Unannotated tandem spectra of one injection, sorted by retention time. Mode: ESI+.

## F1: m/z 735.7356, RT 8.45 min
Peak m/z,norm. int.
59.0638,1
88.1133,29
264.2682,4
282.2749,2
367.2203,1
370.3509,1
419.2921,1
600.6242,1
612.5934,1
612.6198,1
630.6149,27
648.6033,2
648.6363,11
735.7311,100

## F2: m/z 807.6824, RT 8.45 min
Peak m/z,norm. int.
59.0630,7
102.1271,5
184.0742,8
185.0734,3
349.2410,3
371.3551,2
379.1485,3
430.3426,2
493.4143,4
494.4297,14
509.4230,5
510.4264,10
590.4885,4
646.5491,7
682.2859,3
725.5460,6
744.4634,6
745.4727,3
747.4818,8
747.5512,22
747.6106,10
772.4425,2
772.6339,2
772.6505,5
790.6525,4
807.6838,100

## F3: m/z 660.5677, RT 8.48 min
Peak m/z,norm. int.
429.3527,6
445.3692,29
660.5730,100

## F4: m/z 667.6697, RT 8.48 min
Peak m/z,norm. int.
236.2368,4
264.2681,2
339.2888,6
340.2955,7
366.3142,2
367.3223,7
368.3278,10
604.6028,13
622.6098,3
622.6294,1
631.5992,1
632.5682,100
649.6257,3
650.5866,5
667.6601,5

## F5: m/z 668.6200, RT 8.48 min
Peak m/z,norm. int.
236.2372,4
339.2895,35
341.2836,4
367.3148,3
368.3223,6
369.2982,1
369.3377,26
369.3640,4
451.3702,6
465.3907,2
479.4078,9
507.4664,5
605.5895,3
605.6158,10
605.6368,1
623.6138,4
632.5726,3
633.5745,100
651.5928,7
668.6152,100

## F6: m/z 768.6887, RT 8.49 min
Peak m/z,norm. int.
88.1130,21
184.0729,2
579.5355,1
603.4456,1
627.5392,1
768.6827,100

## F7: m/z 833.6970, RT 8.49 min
Peak m/z,norm. int.
59.0627,4
59.0697,1
88.1144,1
184.0755,6
495.4329,2
495.4424,4
520.4344,3
650.5109,2
669.5176,3
703.5635,3
774.5236,6
798.6530,10
833.6961,100

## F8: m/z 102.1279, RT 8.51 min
Peak m/z,norm. int.
57.0755,1
58.0688,9
60.0483,55
60.0850,15
61.0703,1
72.0838,2
74.0983,7
84.0813,1
102.1303,100

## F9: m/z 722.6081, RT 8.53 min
Peak m/z,norm. int.
74.1006,2
102.1347,1
135.1189,4
147.1205,2
149.1328,2
161.1364,4
163.1492,1
175.1467,2
179.1866,1
189.1611,2
193.1928,2
203.1778,1
205.1951,3
217.1983,3
233.2284,3
243.2208,1
257.2285,3
259.2489,4
273.2525,1
287.2795,2
301.2194,8
319.2199,6
319.2416,1
339.2947,2
369.3520,100
432.3397,2
607.5621,8
631.6192,6
649.6282,3
669.5455,2
687.5557,5
687.5842,4
703.5677,5
705.4984,4
722.6107,53

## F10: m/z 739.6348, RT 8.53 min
Peak m/z,norm. int.
59.0626,6
88.1131,1
149.1323,1
161.1382,1
175.1469,1
233.2251,1
242.2000,1
259.2413,1
260.2524,1
310.1429,1
369.3510,14
370.3572,19
622.6217,1
671.6142,1
704.5901,3
739.6307,100

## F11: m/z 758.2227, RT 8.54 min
Peak m/z,norm. int.
73.0486,1
147.0665,2
207.0316,2
221.0848,3
267.0000,1
281.0513,16
295.1046,1
326.9658,2
341.0199,8
355.0714,6
415.0354,5
429.0895,7
474.9973,1
503.1099,13
741.2043,1
755.8375,1
758.2236,100

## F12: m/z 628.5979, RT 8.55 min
Peak m/z,norm. int.
313.2773,4
327.2917,14
341.3053,12
411.3542,1
593.5246,1
593.5546,33
593.5854,4
606.6108,3
628.6005,100

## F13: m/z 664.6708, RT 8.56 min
Peak m/z,norm. int.
59.0611,5
59.0695,1
88.1122,3
121.0976,1
266.2830,3
267.2842,2
277.2159,2
278.2830,9
278.2964,6
279.2860,22
280.2982,12
369.3522,9
370.3428,5
370.3694,4
377.2495,4
478.4403,3
495.2578,2
496.2603,5
552.3312,12
604.4852,2
608.4062,18
616.6407,1
628.6397,5
629.5369,44
644.6286,1
646.5848,6
646.6389,100
647.5327,7
647.6099,4
647.6763,5
664.6716,56

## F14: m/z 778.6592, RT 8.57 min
Peak m/z,norm. int.
74.0972,1
74.1057,2
88.1142,1
102.1304,2
193.0198,2
209.0132,1
221.0471,23
225.0064,3
237.0462,8
239.0578,4
461.3029,14
473.3354,29
477.3558,4
479.3753,3
489.3267,2
489.3408,3
491.3488,6
577.5191,4
579.5193,3
646.5508,1
713.5962,5
725.6284,10
743.5930,12
743.6246,56
743.7298,1
761.6025,5
761.6428,18
778.6661,100

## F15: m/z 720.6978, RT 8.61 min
Peak m/z,norm. int.
59.0635,9
88.1141,4
253.2512,2
334.2238,2
335.2231,2
340.2915,2
369.3564,19
370.3547,6
371.3542,4
391.2977,2
576.4535,1
579.5309,42
590.4650,4
605.5603,12
619.6288,10
661.5135,4
661.5469,4
662.5630,3
703.4800,4
703.5226,2
703.5480,9
703.5710,4
720.6981,100

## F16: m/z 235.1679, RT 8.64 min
Peak m/z,norm. int.
57.0750,2
95.0515,3
157.0258,3
174.9382,5
179.1051,25
218.1171,6
218.1358,6
235.1711,100

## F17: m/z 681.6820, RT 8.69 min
Peak m/z,norm. int.
88.1113,2
176.1530,3
233.2261,2
250.2538,19
264.2676,15
268.2651,3
282.2801,5
295.2145,4
312.2292,4
365.3193,1
369.3227,3
369.3521,24
370.3426,2
370.3601,10
381.3383,2
384.1341,1
495.2648,9
496.2647,9
496.2869,2
551.3212,4
552.3071,6
552.3500,12
566.5264,4
600.5974,10
600.6241,6
607.3871,5
608.4006,28
618.6168,92
636.6338,29
636.6631,5
646.5699,11
646.5997,14
664.4551,100
664.5764,4
681.6786,10

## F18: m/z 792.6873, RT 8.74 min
Peak m/z,norm. int.
88.1135,25
89.1151,2
184.0695,2
308.2887,5
369.3465,3
387.2948,4
607.5464,2
792.6873,100

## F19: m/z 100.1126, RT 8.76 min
Peak m/z,norm. int.
53.0421,2
55.0571,69
55.0655,22
58.0681,31
59.0520,22
59.0630,5
83.0875,100
100.1141,66

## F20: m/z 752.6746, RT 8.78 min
Peak m/z,norm. int.
74.0973,1
88.1137,24
102.1297,1
132.1369,2
361.2739,1
413.3880,1
479.3658,1
507.4088,1
521.4640,3
549.4866,10
575.5124,1
577.5175,3
611.5348,1
632.6475,1
650.6529,1
735.5430,1
735.6310,2
752.6729,100

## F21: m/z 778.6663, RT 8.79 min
Peak m/z,norm. int.
88.1129,13
100.1127,1
164.9860,1
193.0168,2
209.0049,1
221.0484,9
235.0356,1
237.0457,3
369.3620,1
431.2882,1
461.2865,2
461.3004,2
473.3256,13
489.3211,2
491.3437,3
507.3261,1
519.4172,1
519.4426,2
519.4606,1
547.4636,6
551.5186,1
575.4915,1
575.5110,2
579.5521,1
603.5266,1
701.5634,1
713.5812,1
725.5801,1
725.6033,2
725.6295,2
731.6075,1
743.6213,45
761.6237,1
761.6423,4
778.6730,100

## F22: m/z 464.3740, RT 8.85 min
Peak m/z,norm. int.
74.1007,19
343.0153,17
429.0888,11
431.0777,15
431.0907,4
447.1209,40
464.3808,100

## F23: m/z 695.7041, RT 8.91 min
Peak m/z,norm. int.
88.1130,1
252.2652,1
264.2680,9
407.2511,1
408.2659,3
579.5438,3
580.5373,100
632.6379,28
633.6478,2
650.6461,14
660.5973,7
660.6156,2
678.5093,1

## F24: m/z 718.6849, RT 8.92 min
Peak m/z,norm. int.
177.1592,2
184.0748,12
264.2686,38
282.2727,12
337.2796,9
339.2953,36
369.3335,5
369.3493,28
577.5029,9
603.5175,6
632.6383,100
650.6269,38
650.6509,3
658.6581,9
683.5398,6
683.6118,9
701.5965,9

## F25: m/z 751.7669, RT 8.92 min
Peak m/z,norm. int.
59.0610,2
88.1143,37
89.1145,12
102.1293,32
118.1240,2
264.2712,7
614.6184,3
632.6290,17
633.6282,5
634.6508,14
646.6405,5
646.6567,3
650.6395,3
652.6487,16
652.6751,16
709.3631,7
709.3890,5
710.3652,16
710.3903,56
716.5903,16
734.5380,4
751.7641,100

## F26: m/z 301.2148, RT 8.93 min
Peak m/z,norm. int.
131.0902,6
180.9802,100
200.1021,4
241.0399,18
283.2094,17

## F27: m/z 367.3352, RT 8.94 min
Peak m/z,norm. int.
67.0577,2
81.0724,3
88.1151,14
89.1216,3
93.0724,3
131.0846,2
145.0993,7
147.1184,3
173.1335,15
202.0454,2
259.2437,10
280.0864,2
280.1028,14
284.1187,8
367.3382,100

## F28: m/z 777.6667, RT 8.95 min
Peak m/z,norm. int.
88.1168,2
709.3817,100
717.4630,1
777.6666,41

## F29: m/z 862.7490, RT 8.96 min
Peak m/z,norm. int.
243.2106,2
261.2219,7
313.2805,1
317.2508,3
339.2947,1
497.4369,1
525.4716,1
545.4559,8
547.4711,2
549.4874,28
551.5051,1
563.4589,1
565.4744,2
571.4742,17
573.4860,11
575.5071,2
577.5244,1
589.4565,1
589.5006,2
599.5020,11
601.5146,1
617.5115,2
809.7033,12
827.7144,100
862.7442,54

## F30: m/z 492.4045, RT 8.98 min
Peak m/z,norm. int.
88.1147,10
101.1181,3
102.1295,100
251.0376,3
251.0577,11
307.1066,11
363.1710,28
367.0491,7
369.0135,15
397.0771,8
411.0901,4
419.2321,23
457.1668,4
475.2957,41
492.4078,51

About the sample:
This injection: method: positive ion mode; run type: pooled QC
Data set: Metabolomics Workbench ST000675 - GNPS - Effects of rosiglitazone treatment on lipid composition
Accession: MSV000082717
